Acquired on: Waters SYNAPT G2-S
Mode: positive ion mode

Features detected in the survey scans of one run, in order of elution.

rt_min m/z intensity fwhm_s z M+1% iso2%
2.80 313.003 1.9e3 8 - - -
2.80 279.107 1.3e3 14 1 14 -
2.80 219.063 1.0e3 7 - - -
2.80 297.115 9.2e2 20 - - -
2.80 429.073 9.0e2 8 - - -
2.80 364.149 8.8e2 10 1 24 -
2.82 78.979 5.0e3 18 - - -
2.82 411.064 3.5e3 8 - - -
2.82 255.110 1.7e3 17 - - -
2.82 320.128 1.5e3 11 - - -
2.82 176.056 1.3e3 13 - - -
2.82 665.502 1.3e3 21 1 53 -
2.85 261.033 1.5e4 15 - - -
2.85 134.998 1.3e4 17 1 9 4
2.85 131.004 7.0e3 18 - - -
2.85 116.990 6.2e3 18 - - -
2.85 236.999 2.7e3 17 1 19 12
2.85 103.012 2.0e3 15 - - -
2.85 119.005 1.6e3 20 - - -
2.85 322.143 8.9e2 11 - - -
2.85 324.158 8.2e2 20 - - -
2.86 159.032 7.4e4 18 1 10 1
2.86 335.060 3.2e4 15 - - -
2.86 141.023 2.6e3 21 1 14 -
2.86 156.947 2.5e3 15 - - -
2.86 112.995 1.6e3 17 - - -
2.86 218.991 1.3e3 17 1 19 -
2.86 133.019 1.2e3 9 - - -
2.86 104.991 1.2e3 17 - - -
2.86 263.031 1.2e3 15 - - -
2.86 81.064 9.3e2 18 - - -
2.87 349.074 4.7e3 18 1 28 13
2.88 117.990 8.8e2 6 - - -
2.89 150.098 2.4e3 16 - - -
2.89 262.034 2.9e3 15 - - -
2.89 263.077 1.4e3 18 1 15 -
2.90 191.054 3.3e3 309 - - -
2.93 295.100 8.1e2 17 - - -
2.95 129.025 2.6e3 18 - - -
2.98 237.031 1.2e3 4 - - -
2.98 133.019 1.3e3 9 - - -
3.01 237.040 8.6e2 4 - - -
3.07 442.126 3.5e3 129 1 10 -
3.07 655.171 8.8e2 14 - - -
3.11 129.025 9.3e2 2 - - -
3.16 654.169 2.2e3 26 - - -
3.16 230.081 2.4e3 113 - - -
3.16 866.214 1.0e3 6 1 47 -
3.24 135.998 8.3e2 8 - - -
3.28 443.127 8.5e2 13 - - -
3.32 217.028 8.7e2 25 - - -
3.39 550.562 1.2e3 5 - - -
3.44 665.505 8.6e2 4 - - -
3.54 443.130 8.8e2 7 - - -
3.57 284.300 1.4e3 74 1 22 -
3.61 263.031 1.3e3 10 - - -
3.63 473.343 8.1e2 10 - - -
3.63 133.019 1.4e3 21 - - -
3.77 550.563 1.2e3 32 - - -
3.79 237.040 8.4e2 12 - - -
3.80 866.213 8.1e2 13 1 62 -
3.83 171.143 8.8e2 22 - - -
3.85 177.040 4.0e3 231 1 12 -
3.86 466.261 9.5e2 3 1 32 -
3.86 135.999 1.2e3 4 - - -
3.97 194.957 9.8e2 4 - - -
4.02 346.141 1.7e3 64 - - -
4.02 132.005 9.5e2 2 - - -
4.03 111.082 8.8e2 19 - - -
4.08 350.076 1.1e3 48 - - -
4.09 295.100 9.0e2 20 - - -
4.09 150.098 2.6e3 179 - - -
4.10 71.044 1.6e3 28 - - -
4.10 237.042 8.3e2 3 - - -
4.11 92.993 8.1e2 4 - - -
4.14 443.127 9.0e2 47 - - -
4.30 691.515 8.4e2 6 - - -
4.30 338.064 8.2e2 5 - - -
4.40 654.169 2.6e3 10 - - -
4.40 443.127 9.5e2 10 - - -
4.52 132.090 8.2e2 4 - - -
4.52 333.297 8.9e2 32 - - -
4.68 161.036 9.1e2 7 - - -
4.70 665.501 1.4e3 3 - - -
4.71 237.040 1.1e3 3 - - -
4.96 360.322 8.8e2 14 - - -
5.00 346.140 1.5e3 13 - - -
5.01 550.563 1.2e3 10 - - -
5.01 237.041 8.5e2 3 - - -
5.09 447.080 1.3e3 30 - - -
5.09 263.034 9.3e2 5 - - -
5.13 156.947 2.2e3 81 - - -
5.17 654.162 8.1e2 4 - - -
5.23 132.006 8.1e2 3 - - -
5.25 655.171 8.4e2 7 - - -
5.28 333.297 1.0e3 38 - - -
5.32 281.122 8.3e2 8 - - -
5.36 237.042 1.1e3 6 - - -
5.39 251.050 9.2e2 7 - - -
5.46 665.502 1.7e3 32 - - -
5.49 412.237 1.0e3 33 - - -
5.49 92.992 1.0e3 8 - - -
5.49 466.262 8.1e2 6 - - -
5.52 149.012 2.7e3 22 1 8 -
5.52 104.991 1.3e3 61 - - -
5.52 381.096 8.2e2 6 - - -
5.59 251.048 1.0e3 8 - - -
5.64 337.059 3.1e3 177 - - -
5.69 350.076 1.3e3 7 - - -
5.70 240.207 1.6e3 44 - - -
5.71 301.252 8.7e2 14 - - -
5.72 263.030 1.4e3 22 - - -
5.73 115.011 2.5e3 175 - - -
5.73 218.991 1.6e3 41 - - -
5.73 281.123 1.2e3 3 - - -
5.73 194.958 9.0e2 7 - - -
5.86 251.048 1.4e3 19 - - -
5.88 169.128 1.0e3 42 - - -
5.89 219.064 9.7e2 16 - - -
5.89 212.073 3.5e3 108 - - -
5.89 237.041 2.0e3 12 - - -
5.89 112.995 1.6e3 61 - - -
5.89 135.999 1.4e3 50 - - -
5.89 297.115 1.2e3 41 - - -
5.89 666.505 1.2e3 20 - - -
5.89 322.143 1.2e3 38 1 23 -
5.89 284.300 9.4e2 24 - - -
5.91 334.142 8.6e2 23 - - -
5.96 295.100 9.7e2 7 - - -
5.97 81.064 1.0e3 23 - - -
5.97 336.062 6.8e3 198 - - -
5.97 262.034 2.6e3 111 - - -
5.97 237.041 1.6e3 5 - - -
5.97 111.082 1.0e3 45 - - -
5.98 133.019 1.3e3 66 - - -
6.05 176.056 1.8e3 51 - - -
6.07 550.565 9.4e2 5 - - -
6.12 338.136 8.8e2 37 - - -
6.12 255.110 2.7e3 74 1 17 -
6.12 279.107 1.8e3 42 - - -
6.12 251.048 1.7e3 24 - - -
6.13 236.038 1.5e4 65 - - -
6.13 411.064 3.1e3 62 - - -
6.14 665.502 3.2e3 53 1 46 -
6.14 236.999 2.8e3 83 - - -
6.14 346.140 2.7e3 98 - - -
6.14 320.128 1.5e3 49 - - -
6.14 182.172 1.1e3 21 - - -
6.14 412.066 8.2e2 26 - - -
6.14 324.159 1.3e3 55 1 18 -
6.17 251.008 3.0e3 79 - - -
6.17 237.040 2.1e3 3 - - -
6.17 263.077 1.8e3 88 - - -
6.17 279.107 1.7e3 7 1 18 -
6.17 691.514 1.4e3 35 1 42 -
6.17 249.050 3.5e4 67 1 12 -
6.17 171.143 1.4e3 62 - - -
6.17 281.122 9.8e2 28 1 20 -
6.18 298.146 8.6e2 26 - - -
6.22 235.036 1.5e5 68 - - -
6.22 161.029 2.6e3 84 - - -
6.22 313.004 2.4e3 52 - - -
6.22 217.028 2.3e3 52 - - -
6.22 309.063 9.2e2 20 - - -
6.29 364.149 9.1e2 30 - - -
6.31 442.125 2.5e3 5 - - -
6.31 659.124 1.7e3 17 - - -
6.32 133.020 1.3e3 3 - - -
6.35 447.081 2.9e3 50 1 23 -
6.39 218.991 9.2e2 4 - - -
6.40 691.516 1.0e3 2 - - -
6.40 135.999 9.5e2 14 - - -
6.41 237.034 5.9e3 64 - - -
6.41 219.064 1.3e3 45 - - -
6.42 337.061 2.1e3 5 - - -
6.42 263.030 1.1e3 10 - - -
6.52 337.059 1.8e3 14 - - -
6.58 451.051 8.4e2 15 - - -
6.58 429.072 1.6e3 48 - - -
6.58 337.064 9.5e2 2 - - -
6.59 251.049 1.7e3 7 - - -
6.59 347.143 9.1e2 3 - - -
6.61 221.000 1.1e3 4 - - -
6.61 220.998 1.3e3 23 - - -
6.65 337.064 8.8e2 2 - - -
6.73 217.028 1.3e3 9 - - -
6.87 468.334 9.0e2 12 - - -
6.94 363.269 1.1e3 17 - - -
6.94 319.249 1.0e3 13 - - -
6.94 424.314 8.4e2 9 1 31 -
7.14 337.059 9.1e2 6 - - -
7.41 297.115 8.4e2 11 - - -
7.42 237.035 1.2e3 6 1 13 -
7.43 112.996 9.2e2 9 - - -
7.43 411.065 8.9e2 2 - - -
7.49 237.033 9.4e2 6 - - -
7.50 149.012 1.7e3 14 - - -
7.52 136.000 1.2e3 2 - - -
7.66 104.991 9.0e2 12 - - -
7.69 262.033 8.6e2 7 - - -
7.69 297.116 9.0e2 5 - - -
7.70 320.128 1.3e3 22 - - -
7.70 255.109 8.1e2 7 - - -
7.77 115.011 1.6e3 30 - - -
7.79 337.059 1.1e3 11 - - -
7.79 665.502 1.1e3 6 1 52 -
7.79 103.012 1.1e3 22 - - -
7.79 381.097 8.2e2 2 - - -
7.79 161.029 1.4e3 21 - - -
8.11 236.038 2.0e3 34 - - -
8.12 235.036 1.5e4 67 - - -
8.13 337.058 8.5e2 8 - - -
8.20 349.074 2.2e3 11 - - -
8.21 191.054 2.8e3 67 1 17 -
8.29 161.036 9.5e2 1 - - -
8.30 349.074 2.2e3 56 - - -
8.47 156.947 8.8e2 21 - - -
8.52 337.063 8.6e2 2 - - -
8.63 320.128 1.7e3 46 - - -
8.64 133.019 1.3e3 19 - - -
8.66 104.991 8.9e2 20 - - -
8.77 159.032 5.1e4 65 - - -
8.77 134.998 1.0e4 65 - - -
8.77 131.004 4.8e3 67 - - -
8.77 261.033 5.5e3 65 - - -
8.77 141.023 2.4e3 25 1 16 -
8.79 263.078 1.3e3 58 - - -
8.83 337.059 1.3e3 22 - - -
8.84 119.005 1.2e3 49 - - -
8.84 417.019 1.6e3 32 - - -
8.84 103.012 1.2e3 28 - - -
8.86 115.011 1.9e3 67 - - -
8.86 149.012 1.8e3 32 - - -
8.88 336.062 2.8e3 67 - - -
8.92 129.025 1.8e3 25 - - -
8.97 322.144 1.1e3 49 - - -
8.97 177.040 2.5e3 67 - - -
8.99 160.033 5.3e3 65 - - -
8.99 279.107 1.4e3 28 - - -
9.00 297.115 1.7e3 19 - - -
9.01 171.143 1.0e3 31 - - -
9.03 336.965 9.9e2 9 - - -
9.07 298.147 1.1e3 9 - - -
9.11 255.110 1.3e3 17 - - -
9.12 281.122 8.2e2 18 - - -
9.12 335.060 1.2e4 70 - - -
9.12 116.990 4.2e3 65 - - -
9.12 78.979 4.0e3 67 - - -
9.12 337.060 1.4e3 5 1 14 -
9.12 133.019 1.1e3 7 - - -
9.12 156.947 8.7e2 21 - - -
9.12 262.034 1.2e3 37 1 21 -
9.12 71.044 1.2e3 3 - - -
9.12 176.056 1.0e3 19 1 20 -
9.13 212.073 2.6e3 17 - - -
9.13 237.000 2.0e3 46 - - -
9.13 161.029 1.9e3 11 - - -
9.13 112.995 1.1e3 6 - - -
9.13 324.159 9.8e2 17 - - -
9.22 346.166 2.5e3 42 - - -
9.22 104.999 1.3e3 6 - - -
9.22 219.080 8.6e2 1 - - -
9.23 159.043 5.8e4 114 - - -
9.23 131.013 6.2e3 101 - - -
9.23 129.034 1.5e3 4 - - -
9.23 417.049 1.5e3 6 1 32 24
9.23 336.991 1.1e3 7 - - -
9.23 136.009 9.4e2 6 - - -
9.23 349.100 2.5e3 4 - - -
9.28 191.068 2.3e3 101 - - -
9.29 161.048 8.4e2 10 - - -
9.34 149.023 2.0e3 18 - - -
9.36 92.999 8.4e2 7 - - -
9.41 337.083 1.3e3 9 1 26 -
9.48 133.029 1.2e3 7 - - -
9.50 71.049 1.1e3 27 - - -
9.50 335.085 1.3e4 111 - - -
9.51 262.053 1.2e3 21 - - -
9.51 141.034 2.1e3 28 - - -
9.56 281.144 8.6e2 2 - - -
9.57 103.020 1.4e3 41 - - -
9.57 320.151 1.6e3 45 - - -
9.64 236.055 1.8e3 49 - - -
9.64 113.004 1.2e3 40 - - -
9.66 119.014 1.4e3 32 - - -
9.66 136.009 1.0e3 5 - - -
9.73 261.052 5.3e3 95 1 15 -
9.74 156.958 8.4e2 23 - - -
9.75 78.984 4.8e3 113 - - -
9.75 177.053 3.1e3 111 - - -
9.78 297.137 2.1e3 135 1 19 -
9.79 336.087 3.4e3 98 - - -
9.93 337.087 8.2e2 8 - - -
10.01 427.288 8.5e2 3 1 28 -
10.11 337.083 1.4e3 28 - - -
10.11 346.169 1.3e3 4 1 17 -
10.11 116.998 5.0e3 113 - - -
10.11 136.009 9.6e2 7 - - -
10.17 257.191 8.2e2 4 - - -
10.23 427.288 9.3e2 16 - - -
10.23 160.045 6.0e3 114 - - -
10.23 115.019 2.0e3 63 - - -
10.24 332.319 1.8e3 39 - - -
10.28 149.023 1.9e3 16 1 14 -
10.31 281.144 1.2e3 4 - - -
10.35 236.053 1.7e3 4 - - -
10.35 113.004 1.3e3 30 - - -
10.42 113.106 1.1e3 7 - - -
10.45 279.127 1.4e3 139 1 26 -
10.46 161.041 2.0e3 28 - - -
10.46 237.051 1.2e3 11 - - -
10.48 156.958 9.1e2 10 - - -
10.49 81.069 8.9e2 4 - - -
10.49 147.044 8.6e2 4 - - -
10.63 136.009 1.2e3 5 - - -
10.63 263.097 1.5e3 110 - - -
10.63 237.050 1.1e3 6 - - -
10.69 342.754 1.7e3 32 - - -
10.69 337.085 1.1e3 14 - - -
10.69 299.714 1.1e3 30 - - -
10.79 427.059 1.2e3 30 - - -
10.79 139.999 9.5e2 11 - - -
10.79 354.154 8.7e2 6 - - -
10.80 279.213 1.0e3 4 - - -
10.80 333.749 9.0e2 10 - - -
10.81 237.055 1.0e3 6 - - -
10.82 233.237 1.3e3 51 - - -
10.88 386.296 1.5e3 6 - - -
10.90 147.157 8.6e2 24 - - -
10.91 364.273 1.8e3 26 2 46 -
10.91 321.234 1.4e3 45 - - -
10.92 276.277 1.0e3 49 - - -
10.92 363.190 9.3e2 14 - - -
10.92 190.197 1.6e3 61 - - -
10.93 385.793 1.8e3 21 - - -
10.93 407.814 1.3e3 6 - - -
10.93 279.211 1.2e3 23 - - -
10.93 237.051 1.2e3 5 - - -
10.94 187.139 2.5e3 24 1 14 -
10.94 333.747 1.0e3 8 - - -
10.98 130.131 1.1e3 51 - - -
10.98 410.263 1.0e3 24 - - -
11.03 136.009 9.0e2 16 - - -
11.15 286.568 1.1e3 3 - - -
11.15 270.197 1.1e3 21 2 19 -
11.15 407.312 1.7e3 21 - - -
11.15 262.053 9.0e2 4 - - -
11.16 278.709 3.8e3 70 2 43 -
11.16 257.189 2.9e3 47 1 13 -
11.16 428.832 1.4e3 24 2 50 -
11.20 343.269 6.4e3 57 1 19 -
11.20 513.366 1.1e3 42 - - -
11.26 87.091 1.4e3 73 - - -
11.26 342.209 1.1e3 22 - - -
11.26 387.311 8.6e2 16 - - -
11.28 364.788 5.7e3 54 - - -
11.28 322.250 2.6e3 44 2 34 -
11.31 337.082 9.5e2 17 - - -
11.31 471.871 8.8e2 10 2 80 -
11.32 365.290 2.6e3 34 - - -
11.32 386.809 2.1e3 47 - - -
11.32 257.690 9.8e2 31 - - -
11.32 385.249 8.5e2 16 - - -
11.32 383.215 8.2e2 10 - - -
11.32 343.770 3.0e3 33 - - -
11.32 367.222 1.6e3 13 - - -
11.32 256.130 1.4e3 20 - - -
11.32 338.160 8.4e2 33 - - -
11.34 450.352 1.1e3 23 2 47 -
11.35 235.670 1.6e3 62 2 35 -
11.35 321.749 6.1e3 22 - - -
11.35 386.308 5.4e3 22 - - -
11.35 407.828 3.6e3 91 2 52 -
11.35 281.142 2.4e3 62 - - -
11.35 322.167 1.9e3 44 1 24 -
11.35 364.275 1.5e3 3 - - -
11.35 428.830 1.4e3 9 2 26 -
11.35 365.790 1.2e3 20 - - -
11.35 314.919 8.3e2 15 - - -
11.35 298.168 4.5e3 70 1 17 -
11.35 384.247 3.1e3 78 - - -
11.35 324.182 2.0e3 64 1 24 -
11.35 227.156 9.8e2 39 - - -
11.35 173.171 8.2e2 16 - - -
11.36 427.287 2.7e3 48 - - -
11.36 300.730 2.2e3 41 - - -
11.36 470.326 1.7e3 65 1 31 -
11.36 113.105 9.5e2 13 - - -
11.36 365.206 9.4e2 21 - - -
11.36 329.264 9.1e2 13 3 71 -
11.36 409.047 8.1e2 19 - - -
11.37 156.958 8.6e2 9 - - -
11.39 427.060 1.0e3 7 - - -
11.53 365.789 9.7e2 3 - - -
11.53 286.571 9.2e2 6 3 69 -
11.53 272.222 8.7e2 2 - - -
11.68 300.917 1.3e3 8 - - -
11.68 343.612 1.0e3 20 3 79 -
11.68 257.124 9.8e2 17 - - -
11.70 472.384 1.1e3 10 1 41 -
